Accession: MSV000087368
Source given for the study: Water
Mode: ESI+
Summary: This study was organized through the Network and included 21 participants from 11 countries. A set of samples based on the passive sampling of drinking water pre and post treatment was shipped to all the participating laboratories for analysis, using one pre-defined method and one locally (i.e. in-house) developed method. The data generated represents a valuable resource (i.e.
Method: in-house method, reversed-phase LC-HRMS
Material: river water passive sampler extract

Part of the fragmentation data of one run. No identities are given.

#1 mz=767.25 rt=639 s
117.0717 19;
285.0476 23;
286.2109 14;
286.2229 17;
328.2637 100;
329.2662 26;
336.0553 31;
338.0467 51;
340.0439 36;
342.0419 18;
346.2809 31;
368.2549 20;
391.0471 19;
393.0496 21;
444.0450 14;
444.0598 21;
446.0565 21;
448.0547 17;
499.0443 15

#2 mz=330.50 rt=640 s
75.0245 100;
76.0260 5;
77.0229 3;
117.0717 14;
242.2280 4;
286.2181 18;
287.2189 4;
326.3753 5;
328.2688 5

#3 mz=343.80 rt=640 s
71.0838 3;
75.0245 92;
76.0260 7;
77.0205 3;
117.0717 29;
118.0337 2;
118.0735 3;
226.1789 2;
230.2081 7;
242.2148 3;
242.2302 16;
243.2301 4;
284.1981 4;
286.2205 100;
287.2189 28;
288.2190 7;
328.2714 4

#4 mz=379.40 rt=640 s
75.0245 100;
76.0284 10;
81.0695 15;
93.0670 10;
95.0836 10;
117.0717 38;
118.0321 22;
121.0982 10;
133.0992 18;
149.0229 28;
173.0950 10;
256.2015 48;
274.2194 21;
286.2229 55;
287.2165 19;
300.1967 10;
318.2115 10;
324.3298 12;
328.2612 31;
329.2688 12;
368.2496 55;
368.2658 43;
369.2734 15

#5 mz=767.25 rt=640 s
117.0717 22;
285.0453 20;
286.2181 16;
328.2637 100;
329.2688 27;
336.0476 28;
338.0493 58;
340.0492 47;
342.0419 20;
346.2836 36;
389.0498 17;
391.0583 25;
393.0440 23;
393.0580 23;
395.0460 17;
444.0569 36;
446.0536 27;
448.0398 21;
448.0577 21;
497.0612 14;
499.0570 28;
501.0504 14

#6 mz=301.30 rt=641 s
74.0393 5;
75.0244 68;
75.0281 46;
76.0234 6;
117.0686 5;
117.0716 8;
117.0747 6;
149.0193 5;
149.0210 5;
149.0262 5;
242.2256 16;
242.2300 15;
242.2322 15;
243.2299 7;
243.2343 5;
258.1874 5;
258.1942 5;
258.1987 5;
286.2131 93;
286.2227 100;
286.2393 13;
286.2465 9;
287.2162 20;
287.2234 23;
287.2354 11;
288.2067 5;
288.2139 5;
288.2211 5

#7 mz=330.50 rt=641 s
75.0244 100;
76.0259 6;
77.0216 3;
117.0716 16;
242.2256 4;
242.2322 5;
286.2179 20;
287.2210 5;
287.2258 5;
326.3750 4;
328.2660 5

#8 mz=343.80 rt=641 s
75.0244 100;
76.0247 6;
77.0229 4;
88.0579 2;
117.0716 30;
118.0734 4;
226.1830 2;
230.2143 5;
242.2278 11;
243.2321 2;
256.2058 2;
284.2003 4;
286.2179 86;
287.2234 21;
288.2211 5;
328.2660 6;
329.2686 2

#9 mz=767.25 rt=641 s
117.0716 19;
286.2155 13;
328.2660 100;
328.2864 17;
329.2660 28;
336.0525 13;
338.0516 31;
340.0437 20;
346.2807 26;
368.2493 13;
391.0496 17;
393.0521 21;
395.0485 10;
444.0565 17;
446.0502 18;
448.0454 16;
497.0608 12;
499.0565 13;
501.0500 13

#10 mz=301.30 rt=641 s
67.0528 4;
74.0369 3;
74.0442 4;
75.0257 78;
76.0235 5;
76.0296 8;
77.0205 4;
79.0552 3;
88.0553 4;
93.0670 3;
95.0849 5;
117.0717 5;
118.0321 5;
149.0211 4;
242.2301 20;
243.2322 4;
258.1853 6;
267.1946 4;
286.2181 100;
286.2348 31;
287.2212 33;
288.2165 9

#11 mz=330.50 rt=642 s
75.0245 100;
76.0260 7;
77.0217 3;
77.0242 3;
117.0717 16;
242.2301 5;
286.2181 23;
287.2188 5;
326.3753 3;
328.2662 5

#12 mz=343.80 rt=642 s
75.0257 100;
76.0247 5;
77.0229 3;
117.0717 23;
230.2081 5;
242.2280 12;
243.2256 2;
243.2366 2;
284.2028 3;
286.1966 2;
286.2181 76;
287.2045 4;
287.2236 20;
288.2237 5;
328.2534 3;
328.2637 4

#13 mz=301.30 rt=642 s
67.0529 6;
74.0418 3;
75.0233 63;
75.0257 69;
76.0235 6;
76.0260 6;
76.0285 4;
77.0193 4;
88.0541 4;
88.0567 4;
117.0702 4;
145.0974 3;
242.2215 12;
242.2302 16;
242.2412 7;
243.2235 3;
243.2279 3;
243.2323 4;
243.2411 3;
258.1877 5;
258.1945 3;
286.2182 100;
287.1998 4;
287.2213 25;
287.2404 7;
288.2047 4;
288.2142 4;
288.2238 8

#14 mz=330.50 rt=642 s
75.0245 100;
76.0248 6;
77.0205 2;
77.0230 3;
117.0718 13;
242.2302 4;
286.2182 18;
287.2094 3;
287.2141 7;
287.2237 9;
326.3754 2;
328.2663 4

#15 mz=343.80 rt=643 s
75.0245 100;
76.0248 7;
77.0205 3;
117.0702 21;
118.0720 3;
230.2103 5;
242.2259 12;
243.2345 3;
286.2206 83;
287.2213 21;
288.2166 7;
328.2689 4

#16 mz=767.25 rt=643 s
117.0748 29;
285.0525 12;
286.2206 12;
328.2663 100;
328.2868 18;
329.2715 22;
336.0529 25;
338.0546 36;
340.0467 28;
342.0472 15;
346.2784 22;
368.2415 12;
368.2578 17;
391.0472 16;
393.0385 19;
444.0481 16;
444.0659 19;
446.0536 22;
448.0428 15;
497.0550 11;
499.0539 15;
501.0536 12

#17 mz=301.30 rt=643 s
74.0395 3;
75.0247 74;
76.0237 5;
77.0170 3;
77.0244 3;
88.0569 8;
117.0720 8;
118.0339 3;
119.0875 3;
131.0813 3;
133.0995 3;
143.0829 3;
145.0977 4;
149.0250 5;
175.1185 3;
242.2329 18;
243.2306 6;
258.1927 9;
281.0639 3;
286.1877 4;
286.2235 100;
287.2219 25;
288.2172 7;
299.2011 3

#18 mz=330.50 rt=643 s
75.0247 100;
76.0249 6;
77.0207 3;
117.0720 12;
242.2307 4;
286.2188 18;
287.2195 4;
287.2243 5;
328.2645 5

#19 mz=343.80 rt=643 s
74.0407 2;
75.0247 100;
76.0237 6;
77.0207 3;
117.0735 24;
118.0723 3;
230.2086 4;
242.2329 8;
243.2350 2;
284.1988 3;
284.2130 2;
286.2212 74;
287.2219 19;
287.2434 2;
288.2196 4;
328.2721 4

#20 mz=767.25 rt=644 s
117.0751 16;
283.0467 13;
285.0411 17;
286.2235 19;
328.2645 100;
329.2696 30;
336.0484 24;
338.0475 43;
340.0474 40;
342.0427 13;
346.2791 45;
391.0648 19;
393.0449 18;
393.0589 19;
444.0579 26;
446.0546 29;
448.0468 14;
497.0497 13;
499.0549 20;
499.0738 14;
501.0357 14

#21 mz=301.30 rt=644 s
74.0407 4;
75.0246 83;
76.0212 3;
76.0261 6;
77.0194 4;
117.0688 8;
117.0719 6;
145.0976 7;
145.1044 4;
149.0179 5;
149.0214 5;
242.2239 20;
242.2305 17;
242.2327 17;
258.1857 7;
258.1947 6;
286.2161 100;
286.2209 95;
286.2448 5;
287.2001 4;
287.2097 11;
287.2169 21;
287.2240 28;
287.2288 20;
287.2408 6;
288.2217 7;
288.2289 6;
299.2008 4

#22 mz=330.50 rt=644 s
75.0246 100;
76.0249 9;
77.0218 4;
117.0719 18;
118.0721 3;
242.2261 7;
242.2305 8;
286.2185 27;
287.2169 21;
287.2216 20;
287.2336 6;
328.2667 7

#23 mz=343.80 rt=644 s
71.0863 2;
75.0246 100;
76.0236 6;
76.0261 6;
77.0206 3;
77.0256 2;
88.0581 2;
117.0719 25;
118.0308 2;
118.0706 2;
118.0767 2;
230.2063 4;
230.2105 5;
242.2305 12;
242.2371 8;
243.2304 3;
243.2370 3;
286.2185 86;
287.2216 17;
287.2264 15;
288.2169 5;
288.2241 5;
288.2337 3;
328.2590 2;
328.2693 3;
328.2769 2

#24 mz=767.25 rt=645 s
117.0673 13;
117.0750 17;
283.0535 13;
285.0480 23;
286.2209 16;
328.2667 100;
329.2718 22;
336.0558 36;
338.0524 70;
340.0522 59;
342.0476 26;
346.2788 26;
368.2582 21;
391.0532 34;
393.0585 26;
444.0486 26;
446.0511 26;
448.0374 20;
497.0587 13;
499.0639 17;
501.0542 13

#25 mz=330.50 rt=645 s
75.0246 100;
76.0248 11;
77.0218 5;
117.0719 22;
118.0737 4;
242.2283 7;
242.2327 7;
286.2184 30;
287.2192 9;
288.2193 2;
328.2641 9;
328.2692 10

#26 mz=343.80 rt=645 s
75.0246 100;
76.0261 5;
77.0231 2;
117.0719 25;
118.0737 2;
230.2148 4;
242.2305 8;
286.2184 61;
287.2240 15;
288.2145 3;
328.2615 3

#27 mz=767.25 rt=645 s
117.0719 18;
131.0698 16;
286.2208 14;
328.2641 100;
329.2692 30;
336.0532 18;
338.0497 37;
340.0470 24;
342.0475 17;
346.2735 26;
368.2608 27;
391.0587 21;
393.0500 27;
442.0681 13;
444.0485 23;
446.0392 23;
446.0630 26;
448.0522 19;
497.0617 13;
499.0575 18;
501.0573 19

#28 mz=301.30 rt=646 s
71.0850 6;
75.0245 71;
76.0260 7;
77.0180 4;
88.0580 4;
88.0607 4;
117.0687 5;
149.0212 7;
149.0264 4;
242.2170 7;
242.2258 11;
242.2302 15;
242.2346 13;
243.2345 6;
258.1830 4;
258.1921 5;
286.1942 4;
286.2181 100;
286.2444 6;
287.2069 7;
287.2117 14;
287.2165 28;
287.2213 31;
287.2308 24;
287.2475 4;
288.2141 5;
288.2189 7;
288.2261 6

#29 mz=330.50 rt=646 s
75.0245 100;
76.0260 8;
77.0205 3;
77.0230 3;
117.0717 17;
118.0750 2;
242.2302 5;
286.2205 22;
287.2236 5;
328.2662 6

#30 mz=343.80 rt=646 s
75.0257 100;
76.0260 5;
77.0217 3;
117.0717 23;
118.0735 2;
230.2102 5;
230.2145 4;
242.2280 12;
242.2368 8;
243.2323 2;
243.2389 2;
286.2181 76;
287.2213 22;
288.2166 5;
288.2213 5;
288.2285 4;
288.2333 2;
328.2662 4;
328.2790 3
